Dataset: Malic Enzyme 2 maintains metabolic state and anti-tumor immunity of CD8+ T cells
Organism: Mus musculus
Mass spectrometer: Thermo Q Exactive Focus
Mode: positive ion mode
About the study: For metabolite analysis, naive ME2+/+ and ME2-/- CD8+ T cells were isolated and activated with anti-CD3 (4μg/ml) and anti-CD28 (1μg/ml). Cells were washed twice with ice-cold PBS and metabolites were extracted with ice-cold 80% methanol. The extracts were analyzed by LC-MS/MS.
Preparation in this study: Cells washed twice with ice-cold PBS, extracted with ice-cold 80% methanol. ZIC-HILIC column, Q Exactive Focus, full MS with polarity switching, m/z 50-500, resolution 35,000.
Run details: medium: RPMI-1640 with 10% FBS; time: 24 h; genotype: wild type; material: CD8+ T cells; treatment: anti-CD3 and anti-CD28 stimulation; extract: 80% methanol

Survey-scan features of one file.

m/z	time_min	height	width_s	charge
242.211	2.67	5.5e5	8	-
526.431	2.67	3.5e5	9	-
474.233	2.67	2.6e5	4	-
518.312	2.67	2.0e5	10	-
796.412	2.67	1.6e5	17	-
268.227	2.67	1.5e5	14	-
358.980	2.67	1.3e5	25	-
161.096	2.67	1.2e5	9	-
193.159	2.69	1.5e6	15	-
211.169	2.69	1.3e6	22	1
175.148	2.69	1.1e6	21	-
512.416	2.69	1.1e6	5	1
229.180	2.69	4.5e5	11	-
584.473	2.69	4.1e5	6	-
614.442	2.69	2.4e5	12	-
217.107	2.69	2.0e5	23	-
515.358	2.69	1.9e5	6	-
128.953	2.69	1.6e5	19	-
183.174	2.69	1.3e5	19	-
145.985	2.69	1.2e5	55	-
97.101	2.69	1.2e5	17	-
392.313	2.69	1.2e5	5	-
327.008	2.69	1.1e5	17	-
250.178	2.70	1.9e6	21	1
590.426	2.70	8.1e5	6	1
244.227	2.70	3.0e5	4	-
570.458	2.70	3.0e5	6	-
286.249	2.70	1.8e5	7	-
846.293	2.70	1.4e5	19	-
316.212	2.72	1.4e6	6	1
556.442	2.72	9.7e5	6	1
290.284	2.72	3.9e5	5	-
628.500	2.72	3.4e5	6	-
484.385	2.72	1.9e5	17	-
179.143	2.72	1.6e5	18	-
597.340	2.72	1.3e5	5	-
266.152	2.72	1.2e5	6	-
192.138	2.72	1.2e5	6	-
330.337	2.72	1.1e5	5	-
214.180	2.73	1.2e6	8	1
634.453	2.73	7.3e5	6	1
614.484	2.73	3.1e5	6	-
149.117	2.73	2.8e5	6	-
299.119	2.73	1.9e5	4	-
236.162	2.73	1.5e5	11	-
176.151	2.73	1.5e5	7	-
188.128	2.73	1.4e5	25	-
559.384	2.73	1.2e5	9	-
437.374	2.75	1.2e6	5	1
600.468	2.75	8.5e5	5	1
672.526	2.75	3.2e5	5	-
124.087	2.75	2.6e5	21	-
459.356	2.75	2.5e5	5	-
219.187	2.75	1.6e5	4	-
232.191	2.76	8.8e5	5	-
678.479	2.76	6.0e5	6	1
377.045	2.76	4.8e5	5	-
184.170	2.76	3.1e5	10	-
399.027	2.76	2.2e5	9	-
423.358	2.76	2.2e5	6	-
158.096	2.76	2.0e5	65	-
199.169	2.76	1.3e5	24	-
211.144	2.76	1.2e5	10	-
118.086	2.76	1.1e5	18	-
716.552	2.78	2.2e5	5	-
658.510	2.78	1.7e5	16	-
196.170	2.78	1.6e5	6	-
898.552	2.78	1.2e5	14	-
532.327	2.78	1.1e5	11	-
163.133	2.79	1.9e6	6	1
644.495	2.79	6.4e5	5	1
722.505	2.79	5.0e5	7	-
185.115	2.79	4.9e5	5	-
107.070	2.79	4.7e5	5	-
89.060	2.79	3.7e5	5	-
73.829	2.79	2.0e5	5	-
702.537	2.79	1.6e5	10	-
338.163	2.79	1.5e5	26	-
242.175	2.79	1.4e5	12	-
992.558	2.81	3.2e5	10	-
291.116	2.81	2.2e5	12	-
760.578	2.81	1.9e5	5	-
330.264	2.81	1.8e5	7	-
386.326	2.81	1.3e5	13	-
109.065	2.81	1.2e5	9	-
802.553	2.81	1.1e5	6	-
107.967	2.82	6.8e5	27	-
688.521	2.82	4.9e5	5	1
207.159	2.82	2.7e5	5	-
146.118	2.82	1.5e5	13	-
768.538	2.82	1.4e5	16	-
101.060	2.82	1.3e5	24	-
78.721	2.82	1.2e5	4	-
130.065	2.82	1.1e5	10	-
203.062	2.84	2.2e6	5	1
830.548	2.84	1.5e5	5	-
277.922	2.84	1.3e5	8	-
135.080	2.86	1.3e6	5	-
415.197	2.86	3.0e5	12	-
937.450	2.86	1.8e5	25	-
431.206	2.86	1.5e5	6	-
295.227	2.86	1.3e5	8	-
544.362	2.86	1.1e5	13	-
224.063	2.86	1.1e5	6	-
416.228	2.87	5.2e5	11	-
810.556	2.87	2.6e5	10	1
122.096	2.87	2.2e5	11	-
505.390	2.87	1.8e5	6	-
123.941	2.87	1.5e5	22	-
299.258	2.87	1.2e5	16	-
534.391	2.87	1.2e5	9	-
796.542	2.90	1.5e6	11	1
172.133	2.90	7.0e5	16	-
776.573	2.90	2.4e5	8	-
219.174	2.90	1.3e5	8	-
469.393	2.90	1.2e5	7	-
471.331	2.90	1.1e5	13	-
216.196	2.92	5.9e5	5	-
432.257	2.92	1.6e5	6	-
455.174	2.92	1.6e5	12	-
503.283	2.92	1.4e5	15	-
392.313	2.92	1.2e5	10	-
272.186	2.92	1.1e5	7	-
135.080	2.93	1.5e6	14	-
367.132	2.93	3.8e5	13	-
187.144	2.93	3.7e5	5	-
442.065	2.93	3.6e5	5	-
527.403	2.93	2.1e5	7	-
155.107	2.93	2.1e5	16	-
788.538	2.93	1.9e5	7	2
108.081	2.93	1.7e5	20	-
432.219	2.93	1.5e5	13	-
516.332	2.93	1.3e5	18	-
161.042	2.93	1.2e5	4	-
195.138	2.93	1.2e5	10	-
114.037	2.95	1.4e6	7	-
352.132	2.95	1.2e6	8	1
379.070	2.95	1.1e6	5	1
373.062	2.95	1.0e6	6	-
840.568	2.95	9.2e5	9	1
189.069	2.95	8.0e5	5	-
691.187	2.95	6.6e5	5	-
841.370	2.95	6.1e5	5	1
771.292	2.95	5.3e5	5	1
549.416	2.95	4.3e5	4	-
464.047	2.95	2.6e5	5	-
255.159	2.95	2.4e5	8	-
713.168	2.95	2.2e5	5	-
645.225	2.95	2.2e5	5	-
398.114	2.95	2.1e5	5	-
286.249	2.95	1.9e5	7	-
435.246	2.95	1.7e5	9	-
868.375	2.95	1.5e5	12	-
459.356	2.95	1.4e5	5	-
811.051	2.95	1.4e5	8	-
296.121	2.95	1.1e5	4	-
307.111	2.96	9.8e5	7	-
851.398	2.96	3.9e5	10	-
458.311	2.96	3.0e5	5	-
938.453	2.96	1.4e5	24	-
397.270	2.96	1.4e5	20	-
517.331	2.98	1.8e6	5	-
522.286	2.98	1.1e6	4	-
500.304	2.98	9.3e5	4	-
884.593	2.98	7.5e5	5	-
482.293	2.98	7.1e5	4	-
451.314	2.98	6.3e5	5	-
324.147	2.98	1.7e5	5	-
279.232	2.98	1.7e5	11	-
473.327	2.99	7.7e5	5	-
162.038	2.99	6.3e5	10	-
928.619	2.99	4.1e5	4	-
593.944	2.99	3.6e5	4	-
855.077	2.99	2.3e5	6	-
876.590	2.99	2.0e5	5	-
495.340	3.01	8.0e5	5	-
354.336	3.01	8.0e5	5	-
257.222	3.01	5.9e5	5	-
615.957	3.01	3.7e5	4	-
156.138	3.01	3.1e5	10	-
207.159	3.01	2.6e5	12	-
764.523	3.02	2.3e6	5	1
766.539	3.02	1.9e6	5	1
740.524	3.02	1.6e6	5	1
748.528	3.02	1.4e6	5	1
792.554	3.02	1.4e6	5	1
790.538	3.02	1.3e6	5	1
704.009	3.02	1.2e6	4	-
820.584	3.02	1.1e6	4	1
724.528	3.02	1.1e6	5	-
822.602	3.02	1.1e6	5	1
637.468	3.02	9.8e5	4	-
788.522	3.02	9.4e5	4	-
92.286	3.02	9.1e5	4	-
738.544	3.02	9.1e5	4	-
659.482	3.02	8.8e5	4	-
726.022	3.02	7.8e5	4	-
750.543	3.02	7.4e5	4	-
346.259	3.02	7.3e5	6	-
738.507	3.02	6.8e5	3	-
776.521	3.02	6.6e5	5	-
762.507	3.02	6.5e5	5	-
372.347	3.02	6.2e5	4	-
852.550	3.02	5.5e5	5	-
200.164	3.02	4.9e5	14	-
726.506	3.02	4.5e5	4	-
88.290	3.02	4.4e5	4	-
748.036	3.02	4.1e5	4	-
303.304	3.02	3.9e5	6	-
284.295	3.02	3.8e5	9	-
254.212	3.02	3.7e5	5	-
688.478	3.02	3.1e5	7	-
324.287	3.02	3.1e5	4	-
766.574	3.04	2.3e6	5	1
818.606	3.04	2.3e6	5	1
374.363	3.04	1.9e6	5	-
184.073	3.04	1.8e6	5	-
746.570	3.04	1.8e6	5	1
86.728	3.04	1.7e6	4	-
282.279	3.04	1.7e6	8	1
84.286	3.04	1.6e6	5	-
744.554	3.04	1.6e6	5	1
664.528	3.04	1.6e6	5	1
880.584	3.04	1.6e6	5	1
828.552	3.04	1.5e6	5	1
92.509	3.04	1.4e6	4	-
718.538	3.04	1.4e6	5	1
89.730	3.04	1.3e6	5	-
300.290	3.04	1.3e6	7	-
818.569	3.04	1.3e6	4	-
719.466	3.04	1.2e6	6	2
90.067	3.04	1.2e6	5	-
87.176	3.04	1.2e6	5	-
790.574	3.04	1.2e6	5	-
256.263	3.04	1.1e6	5	-
744.589	3.04	1.1e6	5	1
820.622	3.04	1.1e6	5	1
92.733	3.04	1.1e6	4	-
87.175	3.04	1.1e6	5	-
81.395	3.04	1.1e6	5	-
728.523	3.04	1.0e6	5	1
304.284	3.04	9.8e5	5	-
798.565	3.04	8.8e5	4	-
736.528	3.04	8.7e5	4	-
772.586	3.04	8.4e5	4	-
878.569	3.04	8.4e5	4	1
86.840	3.04	8.3e5	4	-
816.589	3.04	8.2e5	5	1
84.397	3.04	8.2e5	5	-
681.495	3.04	8.2e5	4	-
675.440	3.04	8.1e5	4	2
653.427	3.04	8.0e5	5	-
296.256	3.04	7.7e5	5	-
802.537	3.04	7.2e5	5	1
800.580	3.04	7.2e5	4	-
83.838	3.04	7.2e5	4	-
92.621	3.04	6.7e5	4	-
95.512	3.04	6.5e5	4	-
92.845	3.04	5.8e5	4	-
84.062	3.04	5.7e5	4	-
87.288	3.04	5.2e5	5	-
90.066	3.04	5.1e5	4	-
750.564	3.04	5.0e5	5	-
81.506	3.04	4.6e5	4	-
846.600	3.04	4.2e5	4	-
362.326	3.04	3.9e5	5	-
720.555	3.04	3.8e5	5	-
820.526	3.04	3.7e5	5	-
703.576	3.05	1.5e6	5	1
678.507	3.05	1.4e6	5	-
697.453	3.05	1.1e6	5	1
763.492	3.05	1.0e6	5	2
331.109	3.05	9.4e5	7	-
718.574	3.05	8.0e5	5	-
556.343	3.05	6.5e5	3	-
711.469	3.05	6.0e5	4	-
755.496	3.05	5.5e5	5	-
631.414	3.05	5.2e5	5	-
84.509	3.05	5.1e5	4	-
454.389	3.05	4.4e5	5	-
332.280	3.05	2.4e5	9	-
428.373	3.07	2.2e6	5	1
675.544	3.07	9.6e5	4	-
741.981	3.07	8.6e5	5	2
464.313	3.07	7.4e5	5	-
552.403	3.07	7.4e5	5	-
829.532	3.07	6.5e5	5	2
526.293	3.07	6.4e5	6	-
357.348	3.07	6.1e5	4	-
808.020	3.07	5.9e5	6	-
494.360	3.07	4.4e5	5	-
180.102	3.07	2.6e5	9	-
530.288	3.07	2.3e5	5	-
480.308	3.08	2.0e6	5	1
572.371	3.08	1.7e6	5	1
80.050	3.08	1.7e6	37	-
398.326	3.08	1.6e6	5	1
502.293	3.08	1.1e6	5	-
504.306	3.08	1.1e6	5	1
785.506	3.08	1.0e6	5	2
568.340	3.08	1.0e6	4	1
480.345	3.08	9.6e5	4	-
341.305	3.08	8.6e5	5	-
578.418	3.08	7.5e5	4	-
851.545	3.08	7.1e5	4	-
361.274	3.08	5.6e5	5	-
600.402	3.08	5.6e5	4	-
468.344	3.08	3.2e5	4	-
192.102	3.08	2.3e5	5	-
329.316	3.10	2.3e6	5	1
510.355	3.10	1.8e6	5	1
520.340	3.10	1.6e6	5	1
372.311	3.10	1.4e6	5	1
570.355	3.10	1.3e6	5	1
508.376	3.10	1.2e6	5	-
274.265	3.10	1.1e6	8	-
182.190	3.10	9.2e5	16	-
288.253	3.10	8.4e5	7	-
268.263	3.10	8.2e5	5	-
414.300	3.10	7.9e5	5	-
510.392	3.10	6.2e5	5	-
476.275	3.10	5.0e5	5	-
212.164	3.10	4.3e5	6	-
432.311	3.10	3.8e5	4	-
386.326	3.10	3.8e5	5	-
508.340	3.10	3.7e5	5	-
334.295	3.10	3.3e5	6	-
562.327	3.10	2.8e5	4	-
338.163	3.10	2.4e5	12	-
189.112	3.10	2.3e5	8	-
459.248	3.10	1.9e5	5	-
494.324	3.11	1.2e6	5	1
482.360	3.11	1.1e6	5	-
343.296	3.11	7.0e5	5	-
468.309	3.11	6.0e5	5	-
348.311	3.11	4.4e5	5	-
440.313	3.11	4.3e5	5	-
313.274	3.11	3.1e5	5	-
365.277	3.11	2.8e5	5	-
478.293	3.11	2.7e5	4	-
386.124	3.11	2.7e5	10	-
457.472	3.11	2.4e5	5	-
485.504	3.11	2.2e5	9	-
439.200	3.11	2.2e5	15	-
356.067	3.11	1.8e5	16	-
241.062	3.11	1.6e5	19	-
262.238	3.13	2.2e6	7	1
160.076	3.13	7.8e5	26	-
240.232	3.13	7.0e5	5	-
326.378	3.13	6.3e5	4	-
490.459	3.13	4.6e5	5	-
252.157	3.13	3.1e5	5	-
603.299	3.13	2.8e5	4	-
359.125	3.13	2.7e5	28	-
347.254	3.13	2.2e5	5	-
340.394	3.13	1.9e5	4	-
555.354	3.13	1.6e5	6	-
218.211	3.14	1.8e6	11	1
301.285	3.14	1.3e6	6	-
297.026	3.14	8.2e5	20	-
112.076	3.14	6.4e5	26	-
324.147	3.14	3.7e5	9	-
421.317	3.14	2.9e5	19	-
288.088	3.14	2.3e5	18	-
154.123	3.14	2.2e5	24	-
251.181	3.14	2.1e5	11	-
172.097	3.14	2.1e5	37	-
97.076	3.14	2.0e5	40	-
449.337	3.14	2.0e5	9	-
299.022	3.14	1.1e5	10	-
523.246	3.16	1.5e6	16	1
408.308	3.16	3.6e5	17	-
311.127	3.16	2.1e5	10	-
186.112	3.16	2.0e5	34	-
312.326	3.16	1.7e5	11	-
533.341	3.16	1.5e5	6	-
378.266	3.16	1.2e5	16	-
352.246	3.16	1.1e5	14	-
212.237	3.17	5.8e5	4	-
312.363	3.17	3.9e5	9	-
531.351	3.17	2.4e5	17	-
298.347	3.17	2.4e5	6	-
502.280	3.17	2.4e5	13	-
414.270	3.17	2.0e5	10	-
293.896	3.17	1.7e5	14	-
412.321	3.17	1.6e5	4	-
91.055	3.17	1.5e5	6	-
429.240	3.17	1.4e5	7	-
342.373	3.17	1.3e5	6	-
342.337	3.17	1.3e5	5	-
445.288	3.17	1.3e5	8	-
453.167	3.19	2.0e6	19	1
460.269	3.19	1.1e6	22	1
284.331	3.19	5.0e5	9	-
314.342	3.19	3.7e5	10	-
124.087	3.19	3.4e5	27	-
301.141	3.19	2.7e5	29	-
191.143	3.19	1.4e5	15	-
467.301	3.19	1.3e5	7	-
665.466	3.19	1.2e5	6	-
